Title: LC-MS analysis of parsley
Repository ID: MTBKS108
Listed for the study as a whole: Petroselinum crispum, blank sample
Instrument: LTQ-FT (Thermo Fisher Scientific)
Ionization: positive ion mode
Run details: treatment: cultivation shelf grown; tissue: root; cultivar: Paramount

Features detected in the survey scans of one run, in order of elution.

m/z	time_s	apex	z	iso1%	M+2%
839.161	4212	8.0e4	-	-	-
751.774	4212	6.8e4	-	-	-
845.080	4212	6.2e4	-	-	-
516.230	4212	6.1e4	-	-	-
548.021	4212	5.3e4	-	-	-
559.448	4212	4.9e4	-	-	-
550.192	4212	4.9e4	-	-	-
558.254	4212	4.9e4	-	-	-
611.604	4212	4.8e4	-	-	-
482.209	4212	4.8e4	-	-	-
480.705	4212	4.8e4	-	-	-
546.323	4212	4.4e4	-	-	-
565.611	4212	4.4e4	-	-	-
670.708	4212	4.3e4	-	-	-
563.247	4212	4.2e4	-	-	-
745.537	4212	4.2e4	-	-	-
614.290	4212	4.0e4	-	-	-
559.014	4212	4.0e4	-	-	-
551.284	4212	3.9e4	1	39	-
518.713	4212	3.9e4	-	-	-
327.544	4212	3.8e4	-	-	-
558.579	4212	3.8e4	-	-	-
1099.953	4212	3.5e4	-	-	-
550.169	4212	3.3e4	-	-	-
550.142	4212	3.1e4	-	-	-
569.232	4212	3.0e4	-	-	-
539.597	4212	2.9e4	-	-	-
308.090	4212	2.9e4	-	-	-
563.836	4214	1.3e5	-	-	-
612.646	4214	1.2e5	-	-	-
520.717	4214	1.2e5	-	-	-
677.025	4214	1.1e5	-	-	-
546.337	4214	1.1e5	-	-	-
481.134	4214	1.0e5	-	-	-
481.779	4214	1.0e5	-	-	-
846.074	4214	1.0e5	-	-	-
518.463	4214	1.0e5	2	72	-
562.073	4214	1.0e5	-	-	-
483.074	4214	9.9e4	-	-	-
841.124	4214	9.8e4	-	-	-
520.465	4214	9.7e4	2	41	-
615.795	4214	9.4e4	-	-	-
1353.999	4214	9.4e4	-	-	-
518.838	4214	9.2e4	2	52	-
613.692	4214	9.2e4	-	-	-
560.758	4214	9.1e4	-	-	-
482.102	4214	8.9e4	-	-	-
554.232	4214	8.7e4	-	-	-
966.124	4214	8.6e4	-	-	-
368.600	4214	8.2e4	-	-	-
425.306	4214	8.1e4	-	-	-
546.348	4214	8.1e4	-	-	-
610.565	4214	7.6e4	-	-	-
614.300	4214	7.5e4	-	-	-
450.506	4214	7.4e4	-	-	-
518.090	4214	7.4e4	2	80	-
519.588	4214	7.3e4	2	52	-
517.344	4214	7.2e4	-	-	-
837.206	4214	7.0e4	-	-	-
558.280	4214	7.0e4	-	-	-
554.248	4214	7.0e4	-	-	-
561.634	4214	6.8e4	-	-	-
542.463	4214	6.8e4	-	-	-
957.119	4214	6.7e4	-	-	-
840.142	4214	6.5e4	-	-	-
483.724	4214	5.9e4	-	-	-
479.850	4214	5.8e4	-	-	-
243.174	4214	5.6e4	-	-	-
1118.864	4214	5.6e4	-	-	-
448.259	4214	5.5e4	-	-	-
554.218	4214	5.5e4	-	-	-
542.484	4214	5.5e4	-	-	-
671.962	4214	5.2e4	-	-	-
963.533	4214	5.0e4	-	-	-
552.510	4214	4.8e4	-	-	-
448.539	4214	4.7e4	-	-	-
564.131	4214	4.5e4	-	-	-
450.789	4214	4.4e4	-	-	-
450.224	4214	4.1e4	-	-	-
422.797	4214	3.9e4	-	-	-
562.513	4214	3.7e4	-	-	-
480.812	4214	3.6e4	-	-	-
616.852	4214	3.4e4	-	-	-
127.335	4214	3.2e4	-	-	-
542.500	4214	3.0e4	-	-	-
1125.874	4216	1.2e5	-	-	-
391.259	4216	1.0e5	-	-	-
550.210	4216	1.0e5	1	22	-
516.972	4216	9.7e4	2	49	-
460.748	4216	9.3e4	-	-	-
480.491	4216	9.1e4	-	-	-
550.299	4216	8.4e4	1	30	18
1343.874	4216	8.4e4	-	-	-
1348.918	4216	8.4e4	-	-	-
520.340	4216	8.2e4	2	40	-
550.307	4216	8.1e4	1	38	-
518.339	4216	7.9e4	-	-	-
517.965	4216	7.4e4	-	-	-
550.115	4216	7.1e4	-	-	-
674.484	4216	7.1e4	-	-	-
519.963	4216	6.7e4	-	-	-
960.958	4216	6.5e4	-	-	-
550.314	4216	6.2e4	1	48	-
550.310	4216	6.1e4	1	48	-
550.198	4216	6.0e4	1	33	-
750.989	4216	5.8e4	-	-	-
550.400	4216	5.7e4	-	-	-
1129.411	4216	5.7e4	-	-	-
611.951	4216	5.5e4	-	-	-
552.863	4216	5.3e4	-	-	-
550.329	4216	5.2e4	1	45	-
550.321	4216	5.1e4	1	46	-
550.340	4216	5.0e4	1	41	-
553.076	4216	4.7e4	-	-	-
517.220	4216	4.7e4	-	-	-
564.722	4216	4.4e4	-	-	-
551.293	4216	4.4e4	1	35	-
522.230	4216	4.3e4	-	-	-
550.343	4216	4.2e4	1	48	-
516.725	4216	4.2e4	-	-	-
559.884	4216	4.0e4	-	-	-
550.354	4216	3.9e4	-	-	-
482.858	4216	3.7e4	-	-	-
550.347	4216	3.6e4	1	55	-
563.542	4216	3.6e4	-	-	-
550.149	4216	3.5e4	-	-	-
550.384	4216	3.4e4	-	-	-
550.178	4216	3.3e4	-	-	-
539.607	4216	3.2e4	-	-	-
549.257	4216	3.1e4	-	-	-
550.367	4216	3.1e4	-	-	-
550.105	4216	3.0e4	3	103	-
275.147	4218	1.3e5	-	-	-
1374.139	4218	1.2e5	2	171	-
550.336	4218	4.6e4	1	43	-
550.188	4218	4.6e4	-	-	-
480.170	4218	4.5e4	-	-	-
318.187	4218	4.4e4	-	-	-
521.094	4218	4.2e4	-	-	-
550.415	4218	3.1e4	-	-	-
552.911	4219	9.6e4	-	-	-
476.230	4219	9.0e4	-	-	-
425.318	4219	6.6e4	-	-	-
183.086	4219	3.2e4	-	-	-
516.848	4219	3.1e4	-	-	-
487.227	4219	3.1e4	-	-	-
550.152	4219	2.9e4	-	-	-
391.259	4221	1.3e5	1	26	-
564.427	4221	3.1e4	-	-	-
552.876	4224	1.0e5	-	-	-
1382.129	4224	5.6e4	-	-	-
691.102	4226	4.8e4	-	-	-
578.290	4228	3.6e4	-	-	-
566.253	4228	3.2e4	-	-	-
564.238	4231	6.5e4	-	-	-
564.274	4244	4.6e4	1	29	-
717.495	4246	3.6e4	1	44	-
405.238	4252	6.9e4	1	22	-
638.310	4262	3.9e4	1	34	-
583.255	4264	7.6e4	1	36	8
577.294	4264	4.2e4	1	27	-
614.341	4264	3.2e4	-	-	-
625.206	4272	1.3e5	1	43	9
552.871	4274	4.3e4	-	-	-
487.139	4274	2.9e4	1	33	-
1013.443	4275	6.2e4	1	67	21
614.302	4275	5.2e4	-	-	-
777.479	4277	9.9e4	1	51	11
217.049	4277	4.7e4	-	-	-
691.110	4277	4.5e4	-	-	-
552.890	4277	4.2e4	-	-	-
258.040	4277	3.3e4	1	20	-
390.241	4277	3.0e4	-	-	-
389.236	4279	5.8e4	1	16	26
389.234	4279	4.7e4	1	20	-
247.059	4281	7.3e4	1	29	-
712.326	4281	5.0e4	1	39	-
358.237	4283	5.0e4	1	29	-
614.344	4283	3.2e4	-	-	-
614.332	4285	5.2e4	-	-	-
552.900	4285	4.5e4	-	-	-
614.311	4288	5.4e4	-	-	-
552.882	4288	4.6e4	-	-	-
691.097	4288	4.6e4	-	-	-
217.049	4292	1.3e5	1	22	-
243.052	4294	3.0e4	-	-	-
614.320	4296	4.7e4	-	-	-
893.337	4296	4.3e4	1	63	19
552.888	4296	4.1e4	-	-	-
691.107	4296	4.0e4	-	-	-
202.026	4296	3.5e4	-	-	-
614.343	4297	3.2e4	-	-	-
863.327	4297	3.0e4	1	49	-
552.896	4299	3.6e4	-	-	-
591.309	4299	3.3e4	1	44	-
564.237	4301	3.1e4	1	33	-
677.374	4307	1.3e5	1	32	9
694.400	4307	7.6e4	1	29	10
659.363	4307	4.1e4	1	35	-
217.049	4309	1.2e5	-	-	-
375.228	4309	7.8e4	1	23	-
594.284	4316	5.5e4	1	32	-
579.254	4318	1.3e5	1	30	5
562.258	4318	3.7e4	1	30	-
614.290	4320	2.9e4	-	-	-
409.162	4348	5.1e4	-	-	-
795.334	4348	3.4e4	1	53	19
425.136	4350	1.3e5	1	23	7
583.255	4350	3.0e4	1	29	-
651.436	4350	2.9e4	1	38	-
249.206	4358	3.4e4	1	13	-
407.254	4368	4.3e4	1	29	-
608.299	4381	1.3e5	1	29	-
614.333	4387	7.0e4	-	-	-
254.086	4387	3.8e4	-	-	-
789.816	4391	1.0e5	-	-	-
253.089	4391	1.0e5	-	-	-
253.079	4391	6.3e4	-	-	-
368.588	4391	6.1e4	-	-	-
674.483	4391	5.9e4	-	-	-
921.444	4391	5.2e4	-	-	-
482.101	4391	5.0e4	-	-	-
524.137	4391	4.8e4	2	76	-
1353.994	4391	4.6e4	-	-	-
1343.882	4391	4.5e4	-	-	-
1348.917	4391	4.3e4	-	-	-
610.568	4391	4.0e4	-	-	-
671.965	4391	4.0e4	-	-	-
611.606	4391	3.1e4	-	-	-
843.097	4393	1.3e5	-	-	-
959.680	4393	1.2e5	-	-	-
673.222	4393	1.1e5	-	-	-
614.740	4393	1.0e5	-	-	-
750.204	4393	9.6e4	-	-	-
502.617	4393	9.3e4	-	-	-
519.212	4393	9.3e4	2	46	-
563.834	4393	8.9e4	-	-	-
675.750	4393	8.4e4	-	-	-
394.915	4393	7.3e4	-	-	-
841.127	4393	6.2e4	-	-	-
847.066	4393	6.2e4	-	-	-
516.974	4393	5.9e4	2	61	-
480.492	4393	5.9e4	-	-	-
425.293	4393	5.9e4	-	-	-
520.463	4393	5.9e4	2	45	-
552.898	4393	5.8e4	-	-	-
613.692	4393	5.5e4	-	-	-
519.587	4393	5.3e4	-	-	-
460.733	4393	5.2e4	-	-	-
846.070	4393	5.2e4	-	-	-
517.967	4393	4.9e4	-	-	-
643.217	4393	4.8e4	-	-	-
518.340	4393	4.1e4	-	-	-
845.076	4393	4.1e4	-	-	-
561.634	4393	4.1e4	-	-	-
840.145	4393	3.9e4	-	-	-
394.909	4393	3.9e4	-	-	-
837.214	4393	3.8e4	-	-	-
564.718	4393	3.6e4	-	-	-
516.727	4393	3.4e4	-	-	-
789.840	4393	3.3e4	-	-	-
516.233	4393	3.1e4	-	-	-
967.418	4395	1.2e5	-	-	-
561.197	4395	1.1e5	-	-	-
1120.614	4395	1.1e5	-	-	-
650.176	4395	1.0e5	2	75	-
1124.113	4395	1.0e5	-	-	-
560.323	4395	1.0e5	-	-	-
1127.635	4395	9.1e4	-	-	-
747.090	4395	9.0e4	-	-	-
1122.360	4395	8.7e4	-	-	-
612.647	4395	8.4e4	-	-	-
1125.870	4395	8.1e4	-	-	-
677.021	4395	8.0e4	-	-	-
520.714	4395	7.7e4	-	-	-
481.135	4395	7.3e4	-	-	-
520.338	4395	6.5e4	-	-	-
483.072	4395	6.4e4	-	-	-
481.779	4395	6.3e4	-	-	-
518.464	4395	6.2e4	2	67	-
615.791	4395	6.0e4	-	-	-
518.838	4395	5.9e4	2	66	-
560.759	4395	5.7e4	-	-	-
562.073	4395	5.6e4	-	-	-
966.120	4395	5.6e4	-	-	-
394.920	4395	5.6e4	-	-	-
839.166	4395	5.5e4	-	-	-
450.505	4395	4.9e4	-	-	-
518.091	4395	4.5e4	2	79	-
517.346	4395	4.1e4	-	-	-
1129.404	4395	3.9e4	-	-	-
1118.872	4395	3.8e4	-	-	-
957.128	4395	3.7e4	-	-	-
425.300	4395	3.6e4	-	-	-
963.534	4395	3.5e4	-	-	-
483.721	4395	3.5e4	-	-	-
448.540	4395	2.9e4	-	-	-
480.172	4395	2.9e4	-	-	-
614.319	4397	1.3e5	-	-	-
502.626	4397	6.5e4	-	-	-
519.962	4397	4.0e4	-	-	-
532.123	4397	3.7e4	-	-	-
750.987	4397	3.4e4	-	-	-
520.212	4397	3.4e4	-	-	-
960.961	4397	3.0e4	-	-	-
691.072	4399	1.3e5	-	-	-
502.606	4399	8.3e4	-	-	-
789.788	4399	7.6e4	-	-	-
748.644	4399	7.5e4	-	-	-
394.904	4399	6.2e4	-	-	-
921.422	4399	4.9e4	-	-	-
425.282	4399	4.8e4	-	-	-
368.581	4399	4.7e4	-	-	-
751.771	4399	3.9e4	-	-	-
460.725	4399	3.8e4	-	-	-
562.512	4399	3.1e4	-	-	-
502.597	4401	8.9e4	-	-	-
394.898	4401	5.7e4	-	-	-
425.276	4401	5.4e4	-	-	-
255.091	4401	5.1e4	-	-	-
368.573	4401	4.5e4	-	-	-
614.265	4403	1.2e5	-	-	-
691.048	4403	1.0e5	-	-	-
552.841	4403	9.8e4	-	-	-
425.265	4403	3.6e4	-	-	-
552.858	4404	7.6e4	-	-	-
614.299	4406	9.8e4	-	-	-
502.611	4406	5.5e4	-	-	-
789.812	4406	4.6e4	-	-	-
425.287	4406	3.0e4	-	-	-
376.211	4408	3.3e4	-	-	-
614.307	4410	7.7e4	-	-	-
552.887	4412	3.4e4	-	-	-
376.212	4414	4.3e4	-	-	-
550.258	4416	4.6e4	-	-	-
691.104	4416	3.5e4	-	-	-
552.880	4418	3.8e4	-	-	-
476.277	4422	3.2e4	1	25	-
691.126	4424	3.0e4	-	-	-
614.332	4426	3.4e4	-	-	-
552.898	4426	3.1e4	-	-	-
826.430	4428	3.0e4	1	47	-
651.436	4432	1.4e5	1	35	9
359.233	4434	4.9e4	1	21	-
552.878	4442	3.1e4	-	-	-
614.306	4446	3.7e4	-	-	-
691.088	4446	3.1e4	-	-	-
632.299	4448	2.9e4	1	42	-
614.324	4451	3.7e4	-	-	-
552.892	4451	3.1e4	-	-	-
389.243	4455	6.5e4	1	29	-
813.501	4455	5.7e4	1	45	10
835.483	4455	5.5e4	1	49	12
429.236	4455	4.1e4	1	26	-
614.315	4455	3.6e4	-	-	-
445.210	4455	3.3e4	1	27	-
691.101	4455	3.1e4	-	-	-
552.884	4455	3.1e4	-	-	-
331.238	4457	3.6e4	1	19	-
614.299	4465	3.8e4	-	-	-
345.217	4469	3.6e4	1	20	-
956.349	4481	3.2e4	1	58	19
614.304	4481	3.0e4	-	-	-
651.436	4491	4.5e4	1	37	-
300.196	4491	3.0e4	1	28	-
755.414	4493	1.1e5	1	43	9
734.485	4493	7.1e4	1	37	11
552.866	4493	3.7e4	-	-	-
381.215	4495	1.1e5	1	21	-
614.282	4495	4.0e4	-	-	-
552.858	4495	3.4e4	-	-	-
342.206	4495	3.3e4	1	28	-
397.189	4497	6.1e4	1	22	-
253.086	4498	4.3e4	-	-	-
614.293	4502	4.4e4	-	-	-
716.357	4502	3.1e4	-	-	-
253.086	4504	4.2e4	-	-	-
566.253	4508	6.1e4	1	30	-
847.434	4508	3.3e4	1	52	-
614.315	4509	4.6e4	-	-	-
552.885	4509	3.9e4	-	-	-
614.291	4515	4.8e4	-	-	-
691.073	4515	4.0e4	-	-	-
552.863	4515	4.0e4	-	-	-
431.206	4516	8.6e4	1	26	-
484.254	4516	6.5e4	1	30	-
489.209	4516	4.7e4	1	31	-
955.430	4516	3.8e4	1	53	21
950.474	4518	5.9e4	1	50	17
552.852	4518	3.0e4	-	-	-
253.086	4520	3.6e4	1	25	-
505.183	4520	3.1e4	1	34	-
614.308	4522	5.1e4	-	-	-
552.878	4522	4.3e4	-	-	-
203.034	4522	3.7e4	-	-	-
751.236	4530	6.5e4	1	52	13
614.298	4532	4.4e4	-	-	-
552.871	4532	3.8e4	-	-	-
691.081	4532	3.7e4	-	-	-
767.210	4532	3.3e4	-	-	-
